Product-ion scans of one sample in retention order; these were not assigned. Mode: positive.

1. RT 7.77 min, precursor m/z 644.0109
641.435:999 644.016:445 641.936:321 335.220:248 642.437:238 378.166:228 641.124:186 357.157:176 366.884:171 415.204:171 191.043:166 399.247:160 445.805:160 313.198:155 479.726:155 544.157:155 311.257:150 340.878:150 349.165:150 607.393:150 640.301:150 309.269:145 477.676:145 497.736:145 500.213:145 543.374:145 155.011:140 274.172:140

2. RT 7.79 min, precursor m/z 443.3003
441.293:999 315.160:185 322.296:171 254.891:161 189.022:156 350.239:156 193.119:146 365.250:146 319.198:132 405.262:127 336.853:122 353.240:122 303.145:117 321.278:117 357.253:117 397.320:117 247.044:112 356.170:112 402.303:112 440.291:102 343.154:93 308.922:88 297.160:78 338.845:78 371.256:78 339.209:68 341.868:68 428.269:68

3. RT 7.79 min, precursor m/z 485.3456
441.300:999 485.341:775 483.355:349 413.219:294 252.100:271 442.294:256 377.324:232 313.270:225 460.282:225 316.168:209 410.838:201 322.868:194 298.083:186 380.687:186 325.175:178 482.228:178 271.130:163 311.302:163 350.204:163 444.245:163 289.116:155 315.179:155 427.267:155 325.014:147 344.903:147 443.310:147 445.287:147 291.168:139

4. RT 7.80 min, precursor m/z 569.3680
569.366:999 507.327:79 467.304:78 539.353:78 465.276:71 509.345:61 466.278:51 537.371:50 552.601:49 536.351:48 270.123:47 485.805:45 540.367:45 223.088:42 263.863:42 548.010:42 567.126:40 365.189:39 566.738:34 258.127:33 468.266:33 361.725:32 313.272:31 510.344:31 531.292:31 177.083:30 375.320:30 433.270:30

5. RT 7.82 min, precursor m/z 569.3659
569.368:999 465.283:106 507.332:95 539.357:92 292.900:58 509.869:53 476.297:52 354.235:49 313.172:47 360.895:47 476.144:47 507.468:45 549.307:45 359.691:44 381.234:44 390.223:44 467.316:42 200.082:41 368.865:41 266.126:39 353.204:39 369.355:39 378.216:39 403.258:39 414.230:39 432.235:39 279.070:38 319.111:38

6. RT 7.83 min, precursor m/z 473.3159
471.368:999 314.222:108 290.103:98 232.205:91 289.192:87 384.215:84 440.344:84 319.259:81 415.347:81 430.250:81 456.774:81 163.155:74 332.178:74 207.113:71 399.801:71 434.319:71 374.234:67 428.889:67 278.145:64 399.215:61 455.351:61 194.913:57 319.179:57 345.247:54 372.854:54 316.985:47 470.320:47 433.150:40

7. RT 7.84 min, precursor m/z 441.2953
441.296:999 439.279:223 315.165:183 316.157:113 300.927:106 345.235:99 308.900:95 353.257:91 363.267:91 317.189:84 330.797:84 408.104:84 291.157:80 421.135:80 438.513:80 343.839:77 376.878:77 251.250:73 315.013:73 436.207:73 253.103:70 219.031:66 307.087:66 313.273:66 338.282:66 369.208:59 425.253:59 352.043:51

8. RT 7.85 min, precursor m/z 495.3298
495.332:999 493.347:179 479.335:155 257.145:134 492.347:134 313.284:127 195.064:123 423.244:123 458.339:106 349.178:102 381.135:102 397.243:102 493.223:95 267.094:91 261.034:88 402.835:88 456.325:84 277.199:81 301.704:81 351.183:81 371.060:81 424.228:81 316.270:77 382.206:77 422.235:77 315.172:74 457.060:74 479.489:74

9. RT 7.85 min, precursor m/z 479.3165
479.315:999 441.301:668 234.074:223 256.930:199 277.210:187 369.391:187 467.311:180 267.167:169 351.135:162 352.881:150 389.380:150 203.105:144 292.192:144 208.961:138 412.235:132 477.270:132 367.018:126 452.384:126 253.032:120 356.880:120 449.266:120 373.076:114 442.299:114 476.349:114 477.379:108 322.033:102 437.313:102 396.240:90

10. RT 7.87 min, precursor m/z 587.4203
587.414:999 584.387:150 585.895:101 584.891:98 585.372:73 569.429:70 313.270:69 404.216:56 291.223:50 339.139:48 584.620:48 489.345:44 385.315:43 537.215:41 506.807:40 273.149:39 471.164:39 490.339:39 210.974:37 221.064:37 262.137:37 311.257:37 309.112:36 446.798:36 308.911:34 397.066:33 227.085:32 349.155:32

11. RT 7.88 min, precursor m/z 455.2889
455.288:999 229.136:310 413.260:259 356.182:202 411.252:202 350.884:190 369.391:190 257.176:183 330.113:177 223.002:171 356.085:171 274.130:164 371.159:164 193.022:158 287.082:152 309.180:152 329.165:152 452.345:152 453.333:145 416.166:139 260.149:133 253.164:126 331.122:126 385.240:126 407.280:126 414.269:126 417.272:126 282.221:120

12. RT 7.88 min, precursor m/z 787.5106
613.485:999 785.508:900 614.483:857 184.075:555 195.007:506 615.498:432 591.503:358 784.499:345 441.287:259 313.268:247 292.213:240 443.198:234 665.925:210 769.499:210 335.136:204 496.272:197 624.479:197 233.236:191 751.467:191 592.529:185 597.486:185 626.360:185 664.133:185 785.107:185 353.278:179 607.424:179 785.858:179 285.163:173

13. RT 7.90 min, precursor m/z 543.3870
543.389:999 540.361:268 540.859:212 541.349:69 384.727:49 306.283:48 540.144:48 541.861:48 217.111:42 524.350:42 363.291:40 378.675:40 319.139:37 370.691:37 407.782:37 429.298:37 460.187:36 439.395:35 259.111:33 218.946:32 189.145:30 278.060:30 351.159:30 493.337:30 502.340:30 506.348:30 375.073:29 527.368:29

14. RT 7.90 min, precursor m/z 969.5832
969.582:999 729.379:232 755.383:219 883.491:209 967.580:209 839.465:196 881.485:193 951.564:166 347.096:163 547.230:159 685.297:159 966.477:146 882.489:139 228.991:129 313.273:126 431.758:126 513.228:126 531.204:123 679.383:123 759.650:123 822.407:120 558.792:116 770.405:116 840.468:116 573.215:110 857.477:110 378.265:106 730.405:106

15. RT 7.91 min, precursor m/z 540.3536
282.282:999 537.341:927 496.201:545 283.286:527 410.774:509 503.269:509 197.055:491 533.307:491 319.225:472 420.847:472 524.408:472 299.306:454 338.224:454 370.274:454 251.210:436 265.263:436 481.361:436 222.118:418 235.138:418 345.259:418 239.254:400 300.233:400 426.871:400 522.425:400 351.230:382 392.026:382 408.284:382 524.306:382

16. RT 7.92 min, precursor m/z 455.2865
455.280:999 453.294:389 329.153:272 323.877:214 337.111:201 428.730:175 413.278:169 279.230:162 281.023:162 315.173:162 223.059:156 432.288:149 452.272:149 313.205:143 318.223:143 297.061:136 371.219:136 330.136:130 358.170:123 173.005:117 417.233:117 401.332:110 412.379:110 414.269:97 351.852:91 416.283:84 287.125:71 409.341:65

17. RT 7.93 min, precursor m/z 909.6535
909.655:999 495.292:53 535.325:38 583.255:38 528.621:35 427.161:34 907.545:32 320.216:30 691.885:30 238.227:29 267.959:28 628.036:28 215.049:27 250.076:27 735.459:27 831.021:27 446.169:26 418.171:26 481.319:26 593.196:26 778.815:26 839.572:26 201.129:25 221.102:25 595.200:25 799.600:25 866.209:25 311.262:24

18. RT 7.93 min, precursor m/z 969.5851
969.583:999 881.499:428 882.497:428 347.097:365 967.585:290 363.093:278 657.356:278 716.358:278 463.152:210 840.497:206 729.386:194 952.582:178 904.580:174 698.895:159 800.458:159 545.372:155 631.251:151 951.580:151 515.397:147 597.333:147 451.327:143 624.479:143 365.104:139 647.758:135 323.200:131 537.280:131 610.933:131 613.441:131

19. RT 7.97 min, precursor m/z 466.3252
463.307:999 466.329:540 464.316:314 427.216:308 331.221:283 313.205:276 306.116:220 451.293:207 463.804:201 231.070:189 273.026:182 375.197:182 411.342:182 177.019:176 354.241:176 293.195:170 446.398:170 298.204:157 321.237:151 415.243:151 423.312:151 425.292:151 428.216:151 221.121:138 354.956:138 257.247:132 348.072:132 352.247:132

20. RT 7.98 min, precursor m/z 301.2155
301.219:999 257.253:960 258.252:651 299.174:225 259.265:155 108.139:147 276.298:108 256.890:77 275.853:77

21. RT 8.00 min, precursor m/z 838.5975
655.532:999 653.516:860 838.600:743 779.525:723 777.511:553 836.587:488 780.527:330 654.518:325 656.531:299 778.517:247 301.215:187 657.535:135 781.530:106 579.435:106 615.539:85 483.259:60 580.446:47 613.485:46 279.262:45 614.490:44 146.985:43 405.147:40 481.268:40 302.222:37 441.310:36 611.443:36 835.519:35 313.278:35

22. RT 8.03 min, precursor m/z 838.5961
653.517:999 655.541:966 838.594:907 779.518:848 777.509:770 836.565:634 656.536:608 654.521:472 613.482:464 780.531:424 778.516:398 313.278:372 184.079:291 657.532:269 614.483:251 198.978:214 301.206:210 561.372:210 497.311:184 677.436:184 591.476:170 329.025:166 583.276:166 781.520:147 271.172:144 353.285:144 418.236:140 482.237:140

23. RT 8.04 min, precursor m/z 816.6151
184.076:999 798.606:445 814.601:306 799.615:240 816.610:209 591.501:147 313.271:145 383.320:65 800.621:63 592.510:60 492.388:51 645.479:50 351.258:48 489.270:47 635.464:47 185.084:45 281.151:45 442.299:39 812.801:39 335.258:37 464.243:37 215.152:36 314.674:36 524.262:36 813.558:36 415.815:35 497.750:35 530.381:35

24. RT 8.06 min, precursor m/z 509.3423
509.347:999 395.221:570 333.166:295 308.272:239 336.187:218 381.291:197 432.196:197 445.348:197 467.360:197 507.278:190 443.171:176 338.153:169 377.324:169 396.220:169 493.237:169 494.328:169 324.164:162 348.083:162 349.238:162 382.829:162 359.147:155 342.882:148 441.281:148 301.228:141 257.063:134 322.891:134 375.185:134 475.324:134

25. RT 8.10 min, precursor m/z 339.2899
339.285:999 321.209:217 313.194:144 265.263:138 290.201:138 336.292:138 301.140:132 263.170:114 242.169:108 335.206:108 337.131:90 306.239:84

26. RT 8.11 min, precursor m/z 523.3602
523.365:999 313.272:102 521.343:34 520.390:29 217.103:21 314.271:16 333.248:16 477.439:15 519.348:15 277.146:15 421.318:14 472.244:14 171.107:13 449.325:13 220.089:13 319.134:13 398.299:13 488.337:13 237.225:12 246.874:12 351.254:12 371.231:12 447.341:12 484.302:12 375.320:12 515.860:12 211.086:11 464.284:11

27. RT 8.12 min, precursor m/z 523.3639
523.365:999 313.276:41 521.353:40 253.164:22 291.114:20 339.279:20 431.070:19 240.021:18 267.121:18 295.119:18 327.155:18 406.367:18 414.204:18 520.474:18 212.245:17 258.107:17 212.124:16 341.220:16 520.365:16 239.143:15 249.113:15 275.208:15 211.094:15 283.314:15 208.068:14 353.192:14 441.830:14 455.263:14

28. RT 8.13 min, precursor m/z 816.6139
184.076:999 814.609:441 798.602:337 799.621:195 591.506:131 592.501:88 375.255:68 185.076:65 313.277:65 645.474:65 800.608:62 557.392:50 812.566:48 497.309:43 643.459:40 239.242:39 536.374:39 314.281:38 505.177:38 549.438:38 801.590:38 275.208:37 481.193:37 261.224:35 293.203:35 443.292:35 555.317:34 624.367:34

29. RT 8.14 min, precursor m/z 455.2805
455.281:999 453.277:221 413.268:201 452.328:194 315.162:134 414.256:121 305.135:107 371.203:104 437.326:101 223.840:87 279.092:80 290.082:80 415.321:80 324.221:77 360.115:77 302.147:70 323.246:70 343.224:70 428.836:70 305.247:64 367.177:64 381.222:64 399.126:64 230.121:60 317.166:54 369.269:54 418.236:54 434.319:54

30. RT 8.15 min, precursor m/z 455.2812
455.285:999 413.270:245 315.164:181 453.317:143 329.145:128 414.279:124 178.950:102 301.147:90 357.169:90 282.210:79 280.104:75 305.169:75 316.168:75 215.021:72 399.317:72 300.885:68 322.880:68 419.267:68 401.217:64 378.340:60 398.133:60 415.308:60 451.341:60 452.302:57 281.803:49 315.273:49 414.685:49 428.691:49

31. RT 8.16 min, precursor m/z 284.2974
284.299:999 269.140:135 240.931:95

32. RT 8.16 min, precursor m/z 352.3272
352.324:999 247.245:114 282.328:94 240.951:82 270.113:74 350.311:74 317.325:67 255.084:63 350.729:51

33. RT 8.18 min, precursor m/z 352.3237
352.324:999 170.133:133 227.181:124 268.220:115 265.087:93 308.295:93 255.135:75 309.090:71 269.234:53 326.890:49

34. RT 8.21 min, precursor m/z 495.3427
495.343:999 455.307:32 453.229:25 466.086:24 476.089:23 493.355:22 269.098:20 434.066:19 270.165:18 327.086:18 409.122:17 493.485:17 492.657:16 336.163:15 362.987:15 382.842:15 480.354:15 245.085:15 256.042:15 357.253:15 432.355:15 200.109:13 431.202:13 364.831:13 403.212:13 473.311:13 492.368:12 233.119:12

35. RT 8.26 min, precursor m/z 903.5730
625.270:999 607.255:718 903.571:571 547.240:366 626.274:357 901.588:310 608.269:255 624.265:226 591.274:220 623.295:185 548.243:164 519.239:155 537.248:141 836.595:135 590.250:132 857.582:132 839.496:126 598.393:123 539.274:120 606.253:117 655.582:114 469.298:111 526.249:108 575.230:108 515.315:105 631.235:103 882.855:103 382.296:100

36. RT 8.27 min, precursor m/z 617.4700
617.466:999 615.451:113 614.452:71 373.236:54 407.235:52 585.875:51 413.958:46 243.123:44 243.232:44 298.249:44 475.991:44 527.361:44 236.244:42 554.221:42 352.187:41 470.279:41 478.024:41 274.246:39 281.226:39 292.115:39 300.306:39 316.250:39 343.224:39 389.669:38 313.172:36 301.129:35 312.991:35 331.261:35

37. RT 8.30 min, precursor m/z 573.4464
441.288:999 481.291:947 461.809:921 571.394:763 247.135:710 313.081:710 243.123:684 257.166:684 245.234:658 375.259:658 392.860:658 175.116:631 177.087:631 278.219:631 223.145:605 371.268:605 393.302:605 473.200:605 513.387:605 523.095:605 570.273:605 179.120:579 240.167:579 484.331:579 231.177:553 289.105:553 415.282:553 569.375:553

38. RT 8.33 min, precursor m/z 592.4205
592.425:999 589.418:290 489.169:241 265.211:178 232.973:161 590.699:161 573.483:156 285.249:147 524.277:143 590.434:138 313.127:134 202.089:129 537.407:129 546.802:129 427.280:125 535.414:125 280.168:120 301.165:120 444.245:116 297.149:112 216.060:107 265.045:107 345.164:107 324.267:103 398.808:103 454.787:103 488.844:103 277.189:98

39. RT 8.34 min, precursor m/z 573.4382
573.435:999 571.385:185 460.813:139 517.425:126 442.809:111 570.417:98 299.902:95 568.691:90 365.262:82 427.346:82 332.259:80 248.088:75 322.891:75 267.135:70 531.238:70 553.351:70 567.900:70 438.821:67 513.214:67 237.117:64 340.227:64 373.285:64 171.107:62 241.140:62 297.105:62 298.171:62 319.236:62 270.134:59

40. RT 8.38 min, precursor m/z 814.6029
814.600:999 184.076:969 798.615:412 811.534:175 799.609:147 313.279:122 353.266:113 591.497:110 455.293:98 793.561:96 498.319:89 753.513:81 185.078:78 812.525:78 810.548:76 629.505:74 625.443:73 177.996:69 746.095:69 630.147:66 751.471:64 451.246:62 565.508:62 778.673:62 812.337:62 557.392:61 792.843:61 587.456:59

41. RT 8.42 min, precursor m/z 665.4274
665.435:999 663.451:355 662.475:285 622.036:253 591.877:179 424.241:167 409.176:143 468.359:143 662.945:143 387.082:139 648.943:139 407.231:135 639.172:126 640.672:122 661.476:122 351.207:118 175.116:114 649.642:114 238.129:110 385.261:110 522.250:110 322.857:106 495.292:106 597.442:106 662.754:106 251.210:102 311.291:102 492.352:102

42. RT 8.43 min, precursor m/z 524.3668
524.363:999 521.314:15 337.134:12 313.273:11 351.278:11 521.420:10 358.737:9 461.446:9 503.870:9 387.257:9 320.273:8 340.302:8 384.202:8 369.281:8 319.213:7 355.076:7 392.847:7 321.095:7 323.223:7 360.841:7 363.364:7 427.464:7 506.305:7 520.489:7 521.202:7 375.432:6 500.185:6 522.348:6

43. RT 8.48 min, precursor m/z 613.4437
613.447:999 611.427:362 333.210:350 335.220:274 258.086:257 319.225:185 264.247:139 301.273:139 204.953:135 283.260:135 468.304:135 516.403:135 604.365:135 225.120:131 357.200:131 464.202:131 482.873:131 368.828:118 364.130:114 382.293:114 566.868:114 192.120:110 280.254:110 430.792:110 530.411:110 597.430:110 336.219:105 406.907:105

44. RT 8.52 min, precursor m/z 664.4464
664.445:999 662.471:57 661.469:44 662.935:41 322.868:26 425.766:26 549.922:26 305.180:22 260.169:20 389.154:20 350.144:19 604.600:19 453.795:18 477.355:18 412.364:17 524.204:17 525.270:17 661.049:17 440.277:16 554.341:16 283.121:16 333.178:16 442.273:16 525.065:16 557.768:16 522.775:15 564.412:15 601.281:15

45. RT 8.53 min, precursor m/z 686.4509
686.451:999 684.460:423 683.440:290 391.105:245 379.270:235 244.088:199 683.793:194 218.089:168 326.129:158 493.209:148 373.101:143 641.527:143 249.234:138 605.446:138 484.990:133 607.362:133 264.205:127 471.275:127 333.175:122 379.159:122 552.331:122 659.165:122 671.398:122 678.702:122 225.092:117 333.003:117 390.223:117 451.300:117

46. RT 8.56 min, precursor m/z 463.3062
463.307:999 461.340:278 240.931:156 352.211:156 242.239:141 262.943:136 282.189:132 320.855:132 341.279:132 351.176:132 222.907:127 241.931:122 270.244:122 421.305:122 446.182:122 409.354:117 437.286:93 420.325:83 415.347:78 460.363:78 363.206:73 361.240:63 401.294:63 458.888:63 423.428:49 447.314:49 404.262:44 427.306:44

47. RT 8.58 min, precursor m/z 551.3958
551.391:999 549.363:186 239.242:104 547.369:88 435.223:77 475.116:75 295.152:69 264.164:67 210.077:65 313.273:60 453.361:60 549.509:60 239.120:58 282.285:58 201.174:56 277.114:56 320.285:54 237.215:52 253.123:52 278.219:52 308.765:52 513.329:52 212.096:50 376.350:50 430.263:50 533.896:50 263.160:48 442.152:48

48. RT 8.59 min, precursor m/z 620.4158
620.414:999 540.010:147 393.973:50 618.476:38 477.986:34 455.992:33 411.985:32 476.003:32 617.439:31 540.993:29 289.939:29 618.709:26 331.951:25 383.141:24 601.453:24 602.042:23 413.968:22 557.331:22 153.831:21 274.937:20 363.255:20 374.111:19 507.367:19 558.022:19 565.761:19 608.383:19 351.979:19 269.918:18

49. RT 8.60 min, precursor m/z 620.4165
620.416:999 540.013:112 617.454:69 269.936:48 331.957:43 558.760:40 477.992:39 393.974:33 558.024:29 248.992:28 475.989:26 519.995:26 618.429:26 455.981:25 217.111:24 268.011:24 599.538:24 309.953:23 459.011:22 618.717:22 199.091:21 258.035:21 501.769:20 617.157:20 616.455:19 232.993:19 287.947:19 323.178:19

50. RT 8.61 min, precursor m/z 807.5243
807.521:999 805.523:253 580.322:200 563.461:182 693.415:180 593.328:178 313.285:172 497.322:154 385.174:150 301.089:142 325.224:139 627.493:133 553.290:127 789.525:125 495.283:119 719.437:117 767.478:117 707.448:111 373.117:109 805.198:103 748.081:97 554.311:93 741.453:93 449.366:91 720.438:91 470.210:89 498.300:89 631.501:89

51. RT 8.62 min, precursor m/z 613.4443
613.442:999 611.435:414 333.205:261 335.217:123 533.586:112 328.216:87 449.244:82 252.236:77 311.201:74 515.382:74 240.945:72 591.381:72 319.225:69 495.363:69 276.203:66 317.212:66 336.222:64 374.173:64 420.142:64 602.845:64 271.099:61 318.223:61 352.330:61 418.184:61 585.351:61 395.340:59 553.261:59 287.087:56

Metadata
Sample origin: Cyanobacteria
Mass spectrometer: microTOF LC
Study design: Extracts of freshwater cyanobacteria strains from a culture collection were profiled by LC-MS. Crude extracts and selected fractions (75% and 100% MeOH) after C8 chromatography were analysed. No explicit comparison is designed.
Preparation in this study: Crude extracts and 75% and 100% MeOH fractions after C8 chromatography; analysed by LC-MS on a microTOF LC instrument.
Method: microTOF LC
Material: culture extract
Setting: freshwater
Project: Freshwater Cyanobacteria Crudes and Fractions University of Hawaii at Manoa
Tags: Freshwater Cyanobacteria
